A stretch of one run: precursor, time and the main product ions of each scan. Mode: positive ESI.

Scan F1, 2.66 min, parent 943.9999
{[249.0765, 0.823] [253.0381, 0.629] [396.0496, 1.000] [407.0213, 0.629] [563.9096, 0.661] [663.3705, 0.597] [776.5795, 0.613] [904.0226, 0.871] [910.2635, 0.677] [939.7189, 0.887]}

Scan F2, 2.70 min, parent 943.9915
{[306.8553, 0.084] [338.0800, 0.068] [567.0494, 0.060] [592.2154, 0.088] [621.8920, 0.074] [726.8535, 0.096] [901.9507, 0.060] [909.0370, 0.060] [930.9709, 0.054] [943.9913, 1.000]}

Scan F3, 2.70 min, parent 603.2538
{[261.1120, 0.347] [263.0731, 0.090] [337.1117, 0.131] [338.1101, 0.073] [339.2280, 0.140] [365.1379, 1.000] [366.1079, 0.092] [366.1375, 0.316] [407.0603, 0.081] [409.0819, 0.097]}

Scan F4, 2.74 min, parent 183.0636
{[83.0498, 0.136] [109.0594, 0.185] [113.9631, 0.165] [125.0623, 0.094] [143.0417, 0.134] [159.9658, 0.316] [160.9087, 0.088] [165.0859, 0.175] [183.0615, 1.000]}

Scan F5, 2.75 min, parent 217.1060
{[105.0366, 1.000] [160.9796, 0.294] [177.7933, 0.244] [215.0264, 0.421]}

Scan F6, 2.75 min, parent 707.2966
{[179.0055, 0.035] [268.0640, 0.052] [293.0563, 0.036] [337.1135, 0.178] [365.1336, 1.000] [366.0934, 0.055] [366.1372, 0.225] [367.1316, 0.071] [389.0479, 0.035] [410.0376, 0.035]}

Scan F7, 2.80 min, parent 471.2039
{[149.0577, 0.084] [227.0498, 0.076] [233.0791, 0.430] [234.0804, 0.179] [261.0271, 0.107] [261.1118, 1.000] [262.1096, 0.125] [284.9769, 0.092] [400.9495, 0.051] [447.1292, 0.053]}

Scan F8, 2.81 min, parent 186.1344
{[121.1007, 0.667] [139.1170, 0.500] [144.1387, 0.510] [163.1159, 1.000] [167.1138, 0.382] [167.1327, 0.578] [169.0984, 0.441] [179.9912, 0.578] [181.0413, 0.735]}

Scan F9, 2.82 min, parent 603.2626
{[233.0770, 0.187] [261.1094, 0.676] [337.1075, 0.259] [339.2351, 0.130] [365.0919, 0.237] [365.1328, 1.000] [366.1417, 0.496] [367.1516, 0.187] [399.0780, 0.124] [585.4741, 0.196]}

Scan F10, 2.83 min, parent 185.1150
{[96.0912, 0.126] [107.0866, 0.092] [123.1456, 0.044] [139.0811, 0.154] [145.1398, 0.172] [163.1134, 0.246] [167.1391, 0.103] [185.1112, 1.000]}

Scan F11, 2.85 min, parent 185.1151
{[122.1030, 0.094] [123.0798, 0.079] [124.0939, 0.086] [144.1406, 0.075] [152.0189, 0.074] [163.1040, 0.152] [178.9419, 0.074] [181.1281, 0.091] [181.9225, 0.068] [185.1145, 1.000]}

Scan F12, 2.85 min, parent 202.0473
{[87.0320, 0.519] [101.0634, 0.766] [167.0155, 0.493] [183.1275, 0.610] [195.9722, 0.506] [198.0536, 1.000]}

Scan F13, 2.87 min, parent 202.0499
{[89.0439, 0.099] [93.0703, 0.128] [108.0727, 0.110] [121.1060, 0.105] [154.0099, 0.102] [165.0964, 0.087] [174.0369, 0.125] [202.0509, 1.000]}

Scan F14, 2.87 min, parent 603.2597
{[149.0143, 0.114] [261.0629, 0.106] [261.1111, 0.385] [262.1125, 0.240] [337.1035, 0.238] [343.4260, 0.121] [365.1293, 1.000] [366.1390, 0.190] [409.0221, 0.168] [439.1574, 0.114]}

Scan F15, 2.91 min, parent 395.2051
{[177.1167, 0.027] [185.1141, 0.378] [185.1597, 0.036] [186.1152, 0.029] [219.0976, 0.032] [233.0256, 0.059] [233.0773, 1.000] [234.0837, 0.149] [370.1964, 0.037] [372.1714, 0.034]}

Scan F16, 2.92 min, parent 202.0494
{[176.0869, 0.261] [178.9736, 0.177] [178.9986, 0.261] [202.0497, 1.000]}

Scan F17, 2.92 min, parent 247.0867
{[121.0157, 0.282] [149.0349, 0.342] [165.1200, 0.309] [175.0590, 0.691] [205.0330, 0.268] [219.0723, 0.637] [219.0893, 1.000] [220.1147, 0.423] [237.1011, 0.725] [238.0992, 0.342]}

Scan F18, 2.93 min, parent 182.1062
{[81.0738, 0.166] [101.0983, 0.151] [107.0719, 0.154] [125.0606, 0.220] [154.0705, 0.203] [159.9761, 0.180] [164.1333, 1.000] [165.0473, 0.157] [165.0908, 0.160] [182.1073, 0.789]}

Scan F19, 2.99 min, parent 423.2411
{[180.9777, 0.077] [180.9975, 0.090] [185.1116, 0.123] [238.0613, 0.147] [248.0962, 0.064] [261.1120, 1.000] [262.0542, 0.077] [262.1162, 0.073] [296.0990, 0.087] [331.2089, 0.075]}

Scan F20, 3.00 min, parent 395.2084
{[185.0430, 0.032] [185.1163, 0.563] [186.1279, 0.048] [204.0504, 0.032] [215.0577, 0.034] [233.0788, 1.000] [234.0804, 0.120] [289.1309, 0.041] [337.0711, 0.032] [359.7289, 0.034]}

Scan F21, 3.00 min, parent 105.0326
{[105.0032, 0.102] [105.0337, 1.000]}

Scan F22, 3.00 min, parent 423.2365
{[180.9922, 0.191] [185.1119, 0.333] [237.0393, 0.178] [237.0647, 0.135] [261.1078, 1.000] [262.1075, 0.477] [311.1384, 0.120] [313.2006, 0.166] [349.0905, 0.135] [368.1685, 0.147]}

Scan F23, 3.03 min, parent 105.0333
{[104.9020, 0.072] [105.0330, 1.000] [105.0602, 0.135]}

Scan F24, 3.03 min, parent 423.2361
{[180.9939, 0.117] [185.1136, 0.142] [255.0650, 0.117] [261.0553, 0.126] [261.1078, 1.000] [267.0601, 0.111] [285.0724, 0.146] [311.1878, 0.111] [338.2208, 0.117] [421.1618, 0.155]}

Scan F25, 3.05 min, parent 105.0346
{[91.9042, 0.063] [105.0319, 1.000]}

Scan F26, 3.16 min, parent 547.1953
{[233.0776, 0.120] [337.0208, 0.036] [337.1035, 1.000] [338.1084, 0.156] [339.1175, 0.031]}

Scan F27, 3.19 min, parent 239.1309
{[105.0336, 0.191] [105.1301, 0.027] [117.0813, 0.164] [123.1173, 0.125] [163.0056, 0.152] [163.0745, 1.000] [194.2478, 0.036] [215.9746, 0.164] [222.1847, 0.055]}

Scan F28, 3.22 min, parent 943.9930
{[330.0061, 0.092] [337.1131, 0.092] [339.2115, 0.104] [368.9648, 0.073] [399.0977, 0.090] [517.2751, 0.067] [585.0939, 0.071] [635.3261, 0.069] [663.3814, 0.067] [943.9948, 1.000]}

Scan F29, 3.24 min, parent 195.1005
{[95.0808, 0.127] [105.0333, 0.100] [135.1187, 0.084] [151.0918, 0.080] [174.0345, 0.146] [195.0982, 1.000]}

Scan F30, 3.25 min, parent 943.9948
{[365.0870, 0.080] [395.4779, 0.085] [412.1292, 0.105] [480.4136, 0.071] [545.1213, 0.059] [627.1288, 0.074] [630.0863, 0.057] [632.0479, 0.059] [782.9768, 0.062] [943.9982, 1.000]}

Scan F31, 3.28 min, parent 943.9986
{[317.8543, 0.074] [366.7491, 0.108] [424.4512, 0.097] [483.0854, 0.088] [573.0341, 0.117] [605.1361, 0.085] [661.3126, 0.182] [702.0096, 0.088] [899.2124, 0.099] [943.9849, 1.000]}

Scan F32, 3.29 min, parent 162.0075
{[99.0429, 0.156] [101.0985, 0.213] [105.0335, 1.000] [107.0706, 0.519] [125.0944, 0.175]}

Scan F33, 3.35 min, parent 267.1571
{[95.0692, 0.132] [114.0929, 0.095] [175.0052, 0.134] [188.1366, 0.117] [189.0955, 0.127] [200.0054, 0.114] [215.0177, 0.127] [244.9303, 0.097] [247.0930, 0.139] [267.1543, 1.000]}

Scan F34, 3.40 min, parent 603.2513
{[261.1072, 0.409] [262.1136, 0.098] [265.1470, 0.088] [337.1111, 0.137] [339.2206, 0.085] [365.1305, 1.000] [366.1338, 0.189] [409.0665, 0.199] [410.0594, 0.095] [569.2037, 0.168]}

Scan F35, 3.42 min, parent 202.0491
{[95.0810, 0.115] [129.0609, 0.127] [153.0818, 0.107] [160.9546, 0.078] [178.9988, 0.055] [183.1818, 0.078] [183.2287, 0.025] [196.9895, 0.119] [202.0500, 1.000]}

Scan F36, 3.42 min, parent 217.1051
{[105.0243, 0.105] [131.9737, 0.108] [160.9971, 0.152] [178.9910, 0.149] [179.0127, 0.126] [193.0819, 0.135] [197.0155, 0.161] [201.0843, 0.114] [215.0199, 0.412] [217.1034, 1.000]}

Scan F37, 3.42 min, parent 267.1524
{[99.0435, 0.408] [151.1079, 0.417] [160.9954, 0.343] [198.9103, 0.296] [227.0248, 0.491] [227.1861, 0.380] [239.1018, 0.500] [245.0442, 0.463] [249.1458, 0.343] [265.2337, 1.000]}

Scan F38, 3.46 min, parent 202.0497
{[98.0734, 0.765] [105.0137, 0.971] [155.0999, 1.000] [162.0352, 0.544] [188.1606, 0.265] [188.9004, 0.353]}

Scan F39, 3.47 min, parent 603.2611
{[261.0955, 0.240] [262.0986, 0.095] [271.0536, 0.073] [291.1151, 0.070] [337.0967, 0.115] [338.0830, 0.072] [365.0853, 0.144] [365.1356, 1.000] [366.1159, 0.180] [366.1475, 0.248]}

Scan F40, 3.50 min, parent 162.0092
{[105.0351, 1.000] [107.0582, 0.297] [129.0687, 0.045] [139.0126, 0.182] [140.9877, 0.101]}

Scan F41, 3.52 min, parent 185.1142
{[145.1078, 0.052] [147.0860, 0.025] [161.1079, 0.020] [163.0221, 0.023] [163.0548, 0.019] [163.0796, 0.018] [163.1112, 0.113] [167.1048, 0.019] [181.1375, 0.019] [185.1149, 1.000]}

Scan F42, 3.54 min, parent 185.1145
{[145.0479, 0.018] [145.1129, 0.063] [154.0954, 0.014] [155.9653, 0.010] [163.1154, 0.130] [164.1210, 0.025] [167.1202, 0.030] [181.0455, 0.019] [181.1236, 0.062] [185.1142, 1.000]}

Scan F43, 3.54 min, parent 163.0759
{[89.0607, 0.085] [105.0030, 0.062] [105.0294, 0.354] [107.0680, 0.148] [163.0775, 1.000]}

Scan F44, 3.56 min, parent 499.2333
{[214.9929, 0.133] [217.0835, 0.110] [223.0545, 0.102] [233.0671, 0.250] [261.1144, 0.423] [309.0624, 0.112] [337.0394, 0.113] [337.1045, 1.000] [338.1072, 0.412] [397.0377, 0.148]}

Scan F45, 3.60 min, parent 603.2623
{[261.0709, 0.091] [261.1085, 0.333] [320.9891, 0.083] [337.1040, 0.189] [357.2338, 0.088] [365.1376, 1.000] [366.0927, 0.109] [366.1442, 0.198] [408.0514, 0.102] [409.0444, 0.088]}

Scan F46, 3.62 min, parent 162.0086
{[104.9964, 0.815] [105.0214, 1.000] [105.0414, 0.815] [129.0770, 0.769]}

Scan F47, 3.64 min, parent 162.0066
{[99.0837, 0.138] [101.0202, 0.199] [101.0971, 0.128] [104.9989, 0.192] [105.0338, 1.000] [107.0711, 0.465] [125.0965, 0.145]}

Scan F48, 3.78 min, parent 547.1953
{[233.0811, 0.136] [234.0857, 0.021] [337.1043, 1.000] [338.1095, 0.227] [339.1104, 0.026]}

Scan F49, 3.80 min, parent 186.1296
{[97.0455, 0.092] [105.0301, 0.106] [121.0615, 0.114] [127.0896, 0.209] [135.0835, 0.106] [145.1083, 0.313] [163.1149, 1.000] [180.0198, 0.121] [181.1234, 0.256] [186.1330, 0.566]}

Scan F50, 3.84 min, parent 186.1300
{[93.0315, 0.055] [135.0686, 0.075] [145.1096, 0.118] [163.1156, 0.516] [164.1202, 0.069] [169.0836, 0.092] [169.1289, 0.057] [181.1259, 0.237] [182.1116, 0.057] [186.1295, 1.000]}

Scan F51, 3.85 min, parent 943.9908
{[161.1051, 0.120] [177.0846, 0.255] [337.1116, 0.170] [337.1970, 0.105] [338.0538, 0.100] [624.8164, 0.109] [634.2749, 0.116] [677.9924, 0.111] [737.2151, 0.134] [943.9891, 1.000]}

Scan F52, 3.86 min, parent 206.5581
{[81.0691, 0.160] [105.0328, 1.000] [121.1050, 0.163] [160.9987, 0.132] [161.9861, 0.147] [165.1086, 0.201] [184.0268, 0.147] [188.1064, 0.169] [189.0707, 0.288] [195.0452, 0.223]}

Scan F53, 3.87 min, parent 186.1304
{[117.0707, 0.094] [123.0877, 0.102] [146.1094, 0.240] [163.0660, 0.204] [163.1075, 0.742] [179.9293, 0.125] [181.1293, 0.225] [181.9459, 0.117] [182.1184, 0.087] [186.1275, 1.000]}

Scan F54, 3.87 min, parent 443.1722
{[181.0232, 0.060] [233.0438, 0.221] [233.0773, 1.000] [234.0454, 0.133] [234.0761, 0.169] [235.0854, 0.055] [259.0505, 0.040] [294.7955, 0.040] [337.0726, 0.044] [441.0565, 0.064]}

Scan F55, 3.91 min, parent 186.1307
{[83.0865, 0.114] [99.0778, 0.089] [126.0983, 0.085] [127.0989, 0.198] [145.1141, 0.072] [163.0438, 0.095] [163.1138, 0.800] [164.1122, 0.097] [181.1257, 0.367] [186.1292, 1.000]}

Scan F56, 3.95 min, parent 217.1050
{[105.0320, 0.673] [160.9906, 0.278] [161.9942, 0.148] [178.9794, 0.188] [179.0063, 0.265] [197.0175, 0.475] [215.0262, 0.668] [217.1052, 1.000]}

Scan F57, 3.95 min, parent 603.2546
{[194.9391, 0.107] [261.1145, 0.245] [262.0863, 0.078] [262.1159, 0.086] [263.1302, 0.083] [289.1031, 0.109] [290.1017, 0.083] [339.2019, 0.077] [365.1304, 1.000] [366.1342, 0.225]}

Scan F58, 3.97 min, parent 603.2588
{[261.1058, 0.447] [285.0424, 0.087] [337.1023, 0.169] [337.2041, 0.099] [339.1210, 0.081] [339.2331, 0.129] [365.1337, 1.000] [366.1419, 0.314] [408.0644, 0.084] [409.0519, 0.084]}

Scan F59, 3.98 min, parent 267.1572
{[81.0596, 0.164] [98.9773, 0.160] [172.1090, 0.107] [211.0417, 0.109] [251.1604, 0.102] [263.0610, 0.058] [267.1533, 1.000]}

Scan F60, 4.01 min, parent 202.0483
{[129.0509, 0.131] [154.0172, 0.091] [178.9729, 0.128] [183.1396, 0.120] [187.1362, 0.105] [202.0489, 1.000]}

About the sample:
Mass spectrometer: maXis
Study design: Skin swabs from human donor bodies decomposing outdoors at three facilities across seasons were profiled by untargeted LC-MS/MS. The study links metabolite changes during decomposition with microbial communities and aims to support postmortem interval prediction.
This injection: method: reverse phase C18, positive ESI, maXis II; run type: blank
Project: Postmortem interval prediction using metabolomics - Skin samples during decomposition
